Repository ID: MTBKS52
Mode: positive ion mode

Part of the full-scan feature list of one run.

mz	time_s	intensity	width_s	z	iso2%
219.057	171	5.1e1	3	-	-
474.186	176	1.2e2	3	-	-
158.970	181	5.8e1	5	-	-
141.962	181	9.8e1	6	-	-
448.206	188	2.1e2	4	1	-
561.249	196	1.2e2	3	-	-
338.095	198	9.7e1	4	-	-
113.969	204	6.4e1	30	-	-
158.968	209	6.1e1	17	-	-
581.157	216	2.2e3	3	1	8
613.153	216	4.8e1	3	-	-
438.201	218	5.7e1	2	-	-
177.062	219	5.1e1	4	1	-
141.965	221	1.1e2	90	-	-
158.969	225	6.2e1	10	-	-
408.187	226	1.0e2	4	-	-
595.174	227	7.2e1	4	-	-
581.156	228	2.8e3	3	-	-
583.168	228	2.4e2	3	-	-
613.154	228	6.5e1	6	-	-
408.190	231	1.2e2	2	-	-
582.163	231	8.6e2	3	-	-
579.138	231	4.6e1	3	-	-
563.151	232	6.4e1	3	-	-
245.194	232	5.9e1	3	-	-
634.077	232	5.1e1	4	-	-
565.161	233	2.5e3	3	1	7
568.163	233	4.6e1	4	-	-
547.149	233	5.7e1	3	-	-
723.110	234	6.1e1	4	-	-
664.087	235	1.3e2	3	1	-
449.121	235	9.1e1	3	-	-
611.166	235	4.6e3	3	1	8
610.169	235	1.2e2	4	-	-
643.157	235	9.8e1	5	-	-
595.180	239	1.1e2	4	1	-
337.063	240	4.3e2	5	1	-
581.161	240	5.4e1	4	1	-
355.073	241	5.9e1	5	-	-
158.966	241	5.5e1	4	-	-
565.162	244	2.2e3	3	1	8
437.997	245	6.9e1	3	-	-
727.218	245	5.4e1	2	1	-
434.028	245	4.5e1	3	-	-
340.083	245	2.9e2	3	1	-
449.116	247	1.2e3	3	1	-
448.121	247	5.4e1	3	-	-
547.152	249	1.1e2	2	-	-
565.161	250	3.7e3	4	1	8
592.118	250	4.5e1	2	-	-
235.179	256	1.1e3	2	-	-
236.191	256	2.8e2	3	-	-
595.171	256	4.5e3	4	1	10
648.087	257	1.7e2	3	-	-
433.123	257	1.6e2	3	1	-
649.095	257	1.3e2	5	1	-
1242.251	257	7.6e1	3	-	-
617.159	257	5.6e1	5	-	-
338.097	259	6.6e1	2	-	-
480.239	260	1.7e2	3	-	-
158.968	260	7.0e1	30	-	-
113.969	262	6.6e1	61	-	-
565.172	263	7.4e1	4	1	-
757.210	263	2.7e3	3	1	11
565.163	263	8.7e1	3	-	-
625.180	265	5.5e3	3	-	-
626.192	265	1.8e3	3	1	6
787.220	265	1.7e3	3	1	14
678.105	265	1.4e2	3	-	-
463.137	265	7.9e1	3	-	-
790.220	265	6.3e1	4	-	-
1302.274	265	5.1e1	3	-	-
482.251	265	1.6e2	4	1	-
679.109	265	1.0e2	3	-	-
480.236	267	1.7e2	3	-	-
155.009	268	4.5e1	20	-	-
128.959	270	4.4e1	36	-	-
683.158	271	3.7e2	3	1	-
653.146	271	5.2e1	3	-	-
128.956	272	4.4e1	5	-	-
279.182	272	4.4e1	4	-	-
433.125	273	1.7e2	4	-	-
339.082	278	9.1e1	3	-	-
520.201	279	7.9e1	4	-	-
358.152	279	5.7e1	4	-	-
538.244	279	5.2e1	4	-	-
503.201	279	2.4e2	3	-	-
757.208	279	1.7e2	4	-	-
669.181	279	4.4e1	3	-	-
147.050	281	1.2e2	4	1	-
463.135	283	1.9e2	3	1	-
449.118	284	1.6e2	4	-	-
321.074	286	5.8e1	2	-	-
479.128	286	4.4e1	3	-	-
147.050	290	7.0e1	4	-	-
801.237	291	2.7e3	3	1	12
741.215	291	2.4e3	4	1	11
493.143	292	3.0e2	4	1	-
331.090	292	2.8e2	4	-	-
771.226	292	5.0e3	4	1	10
774.244	292	1.4e2	4	-	-
824.133	292	6.8e1	4	-	-
825.151	292	6.7e1	4	1	-
655.195	294	1.2e2	3	-	-
113.970	296	7.7e1	45	-	-
182.196	299	8.2e1	3	-	-
639.203	302	5.6e2	3	1	9
609.198	303	4.5e1	3	-	-
128.957	303	4.3e1	2	-	-
577.169	306	1.5e2	4	1	-
625.188	306	9.3e1	3	-	-
741.216	307	2.8e2	4	1	12
801.239	309	5.3e1	4	-	-
771.226	310	2.5e2	4	1	-
353.096	314	1.3e2	6	-	-
859.203	315	1.5e2	4	1	-
493.137	318	2.9e3	4	1	6
985.277	318	3.0e2	3	1	-
492.138	318	7.1e1	2	-	-
1038.193	318	5.8e1	3	-	-
463.133	319	1.3e2	4	-	-
507.122	320	6.3e1	4	-	-
158.968	322	8.2e1	36	-	-
493.147	331	1.5e2	5	1	-
689.220	332	2.2e2	4	1	-
659.205	338	5.7e1	3	1	-
141.965	339	1.2e2	97	-	-
801.236	339	1.0e2	4	-	-
128.957	342	4.6e1	12	-	-
689.224	342	2.3e2	4	1	9
411.050	346	1.0e2	4	-	-
158.966	352	6.4e1	8	-	-
155.007	357	4.7e1	21	-	-
141.965	361	1.2e2	23	-	-
128.957	369	4.5e1	25	-	-
158.967	372	7.5e1	16	-	-
128.955	382	4.4e1	4	-	-
128.957	386	5.1e1	26	-	-
130.972	388	5.1e1	21	-	-
128.957	393	5.1e1	26	-	-
158.968	405	9.1e1	115	-	-
130.972	410	5.1e1	27	-	-
128.959	412	5.3e1	8	-	-
113.969	420	7.9e1	40	-	-
331.091	423	1.6e2	6	-	-
130.974	426	4.5e1	4	-	-
710.379	427	5.9e1	3	-	-
195.141	427	4.9e1	5	-	-
275.209	428	2.3e2	5	-	-
364.143	428	1.1e2	5	-	-
351.224	428	6.4e1	4	-	-
293.221	428	1.2e2	7	-	-
383.166	428	4.8e1	3	-	-
527.162	436	4.8e1	5	1	-
128.959	439	5.2e1	13	-	-
155.003	447	4.6e1	4	-	-
195.143	453	1.2e2	6	-	-
714.408	453	8.7e1	4	-	-
277.226	453	8.5e1	5	-	-
295.236	453	1.5e2	6	-	-
266.071	453	4.9e1	7	-	-
307.099	454	6.8e1	5	-	-
130.973	456	4.8e1	31	-	-
482.239	459	7.4e1	3	-	-
598.334	459	6.2e1	5	-	-
179.148	459	2.3e2	5	1	-
482.247	459	1.1e2	4	-	-
279.102	459	9.1e1	7	-	-
238.073	459	7.9e1	9	-	-
269.093	459	7.9e1	4	-	-
197.162	459	6.7e1	3	-	-
161.139	460	1.7e2	7	-	-
195.146	461	4.5e1	3	-	-
155.004	465	4.4e1	6	-	-
128.956	471	5.0e1	26	-	-
567.328	475	4.8e1	5	-	-
141.965	484	1.6e2	176	-	-
130.973	488	4.5e1	5	-	-
128.957	493	5.3e1	50	-	-
113.969	494	7.9e1	92	-	-
201.016	502	4.6e1	37	-	-
158.965	503	7.8e1	5	-	-
155.004	507	4.5e1	11	-	-
158.967	508	7.3e1	8	-	-
158.970	511	8.4e1	10	-	-
112.019	511	4.5e1	33	-	-
155.003	512	4.4e1	26	-	-
186.966	517	4.4e1	9	-	-
158.968	533	7.8e1	24	-	-
387.189	540	3.4e2	15	1	-
432.249	541	9.1e1	18	-	-
105.074	541	4.4e1	12	-	-
474.258	541	4.3e1	11	-	-
418.232	541	1.0e2	20	-	-
409.171	541	5.8e1	9	-	-
141.965	542	1.2e2	16	-	-
409.179	543	5.0e1	8	-	-
113.970	543	6.1e1	6	1	-
158.968	544	7.8e1	23	-	-
388.190	555	5.4e1	6	-	-
388.198	556	4.9e1	5	-	-
112.020	558	5.5e1	58	-	-
113.969	564	7.0e1	104	-	-
128.959	568	4.6e1	12	-	-
201.015	576	4.4e1	10	-	-
141.965	590	1.2e2	81	-	-
155.004	593	4.3e1	9	-	-
158.968	622	5.9e1	27	-	-
519.336	639	6.0e1	6	-	-
158.969	643	4.8e1	7	-	-
113.971	647	6.1e1	4	-	-
277.224	652	1.0e2	7	-	-
141.968	653	9.3e1	6	-	-
518.338	654	9.7e1	9	-	-
277.229	657	6.5e1	4	-	-
113.969	658	6.1e1	16	-	-
333.251	660	6.7e1	9	-	-
277.223	661	6.5e1	2	-	-
141.965	662	9.3e1	28	-	-
521.358	669	7.1e1	11	-	-
333.253	676	6.9e1	12	-	-
335.270	678	4.6e1	3	-	-
487.255	679	7.1e1	6	-	-
141.966	680	9.7e1	26	-	-
478.306	681	1.8e2	9	-	-
335.265	681	4.6e1	6	-	-
479.306	682	5.3e1	8	-	-
487.258	684	5.0e1	5	-	-
522.328	685	5.1e1	4	-	-
520.351	685	4.6e2	10	1	-
478.304	687	1.2e2	14	-	-
353.278	690	5.7e1	4	-	-
139.994	708	4.7e1	18	-	-
141.968	712	8.7e1	10	-	-
357.273	716	5.3e1	3	-	-
440.367	717	4.5e1	7	-	-
335.285	717	6.6e1	3	-	-
401.304	717	5.7e1	4	-	-
401.300	718	6.4e1	11	-	-
139.996	719	4.7e1	3	-	-
496.348	725	1.0e2	6	-	-
496.355	726	1.0e2	12	1	-
141.966	727	8.7e1	19	-	-
139.997	729	4.5e1	4	-	-
184.995	731	4.6e1	8	-	-
522.373	748	4.5e1	7	1	-
139.994	750	5.9e1	26	-	-
139.996	755	5.4e1	5	-	-
141.968	759	6.8e1	5	-	-
184.992	764	5.2e1	15	-	-
141.968	769	6.8e1	5	-	-
141.968	775	7.2e1	6	-	-
100.513	776	6.1e1	59	-	-
184.990	779	5.0e1	4	-	-
184.991	782	5.4e1	7	-	-
182.976	789	4.7e1	7	-	-
184.995	792	5.3e1	7	-	-
111.525	793	5.1e1	56	-	-
141.964	795	5.1e1	11	-	-
184.991	799	5.3e1	8	-	-
311.266	802	9.9e1	7	-	-
141.963	803	5.6e1	8	-	-
143.967	807	6.1e1	40	-	-
141.002	809	4.7e1	25	-	-
184.992	812	5.8e1	12	-	-
140.997	814	4.3e1	4	-	-
311.269	817	7.0e1	12	-	-
143.967	821	5.7e1	23	-	-
182.974	823	4.7e1	12	-	-
111.523	830	4.9e1	6	-	-
182.974	831	6.0e1	8	-	-
141.968	831	4.5e1	5	-	-
141.977	832	6.7e1	5	-	-
111.525	834	5.4e1	50	-	-
184.993	838	7.9e1	16	-	-
243.892	839	5.2e1	13	-	-
139.995	842	8.2e1	88	-	-
182.972	845	4.8e1	12	-	-
243.895	845	4.5e1	7	-	-
143.966	846	6.5e1	13	-	-
465.275	850	8.1e1	7	-	-
111.523	850	5.5e1	6	-	-
139.994	851	8.2e1	7	-	-
447.262	853	7.5e1	25	-	-
139.998	853	6.7e1	3	-	-
100.513	855	6.9e1	91	-	-
447.259	858	6.4e1	3	1	-
243.891	858	4.8e1	8	-	-
141.001	859	5.0e1	12	-	-
139.994	862	8.3e1	18	-	-
223.999	863	4.3e1	20	-	-
141.989	864	4.4e1	5	-	-
184.994	867	6.4e1	3	-	-
141.001	867	5.0e1	19	-	-
141.004	873	4.5e1	9	-	-
447.265	878	5.1e1	15	-	-
141.987	879	4.4e1	4	-	-
637.317	880	1.4e2	5	1	-
465.268	882	6.3e1	8	-	-
282.292	892	4.4e1	3	-	-
112.522	894	5.0e1	14	-	-
184.994	895	9.0e1	5	-	-
223.997	897	5.1e1	6	-	-
284.919	900	5.0e1	15	-	-
182.970	900	6.9e1	20	-	-
186.990	903	5.3e1	11	-	-
245.888	904	5.1e1	4	-	-
243.894	905	1.2e2	27	-	-
115.971	905	5.6e1	30	-	-
184.991	906	1.1e2	28	-	-
100.016	906	6.1e1	36	-	-
112.020	906	4.1e2	51	-	-
100.512	906	2.2e2	49	-	-
182.971	906	8.3e1	8	-	-
223.997	907	6.0e1	33	-	-
111.020	907	7.7e2	61	-	-
141.987	908	1.0e2	4	-	-
186.987	910	4.6e1	7	-	-
284.922	910	4.9e1	12	-	-
243.894	911	1.0e2	28	-	-
141.001	911	8.3e1	28	-	-
101.512	911	4.7e1	21	-	-
112.522	912	8.9e1	42	-	-
101.013	912	4.3e1	34	-	-
113.020	913	8.4e1	45	-	-
143.967	913	1.1e2	35	-	-
145.961	913	4.5e1	23	-	-
141.983	914	1.1e2	6	-	-
182.968	914	8.2e1	7	-	-
182.972	914	8.4e1	5	-	-
245.889	914	4.5e1	6	-	-
111.526	916	1.4e2	48	-	-
139.994	916	1.8e2	53	-	-
284.919	918	5.0e1	4	-	-
536.528	918	4.8e1	11	-	-
142.996	918	4.4e1	15	-	-
184.993	920	1.1e2	28	-	-
182.971	921	7.8e1	3	-	-
143.969	922	1.0e2	3	-	-
538.545	922	4.6e1	5	-	-
115.971	923	4.4e1	17	-	-
140.998	923	7.4e1	9	-	-
101.076	924	6.5e1	25	-	-
564.566	924	4.3e1	8	-	-
182.969	925	8.0e1	11	-	-
538.551	925	4.8e1	5	-	-
143.966	926	9.0e1	38	-	-
141.986	928	8.5e1	4	-	-
578.583	928	4.7e1	9	-	-
580.593	928	4.5e1	7	-	-
566.573	928	4.4e1	6	-	-
186.989	929	4.8e1	10	-	-
536.535	929	5.1e1	7	-	-
141.000	930	6.4e1	17	-	-
554.578	930	4.4e1	10	-	-
113.022	931	6.4e1	4	-	-
540.558	931	4.7e1	12	-	-
576.564	932	4.8e1	11	-	-
566.574	932	5.3e1	7	-	-
578.569	932	4.8e1	3	-	-
524.530	934	5.2e1	10	-	-
552.562	934	4.9e1	20	-	-
536.533	934	4.3e1	4	-	-
548.533	934	5.2e1	11	-	-
540.555	934	5.1e1	5	-	-
604.593	934	4.6e1	9	-	-
186.988	935	5.7e1	14	-	-
384.353	936	6.3e1	5	-	-
590.575	936	4.9e1	17	1	-
554.569	936	4.4e1	3	1	-
223.995	937	5.2e1	15	-	-
576.559	937	4.8e1	10	-	-
594.600	937	4.7e1	3	-	-
550.544	938	6.1e1	11	-	-
578.575	938	5.8e1	7	-	-
338.351	940	2.1e2	11	1	-
406.339	940	1.0e2	9	-	-
552.556	940	6.1e1	3	-	-
538.547	940	6.0e1	6	-	-
562.551	940	5.7e1	13	-	-
384.359	940	5.6e1	5	-	-
622.627	941	4.4e1	6	-	-
636.650	942	4.5e1	8	-	-
608.621	943	4.3e1	7	-	-
590.566	943	4.3e1	6	-	-
554.580	945	5.3e1	6	-	-
604.596	945	4.8e1	6	-	-
524.535	945	4.5e1	6	-	-
536.534	946	5.2e1	8	-	-
538.541	946	4.4e1	4	-	-
552.563	947	6.8e1	7	-	-
395.230	947	5.3e1	5	-	-
608.626	947	5.3e1	7	-	-
648.650	948	4.3e1	3	-	-
622.634	949	4.8e1	10	-	-
141.002	950	5.1e1	4	-	-
636.648	950	4.5e1	10	-	-
536.524	951	5.6e1	10	-	-
606.611	951	5.9e1	5	-	-
582.609	951	4.6e1	9	-	-
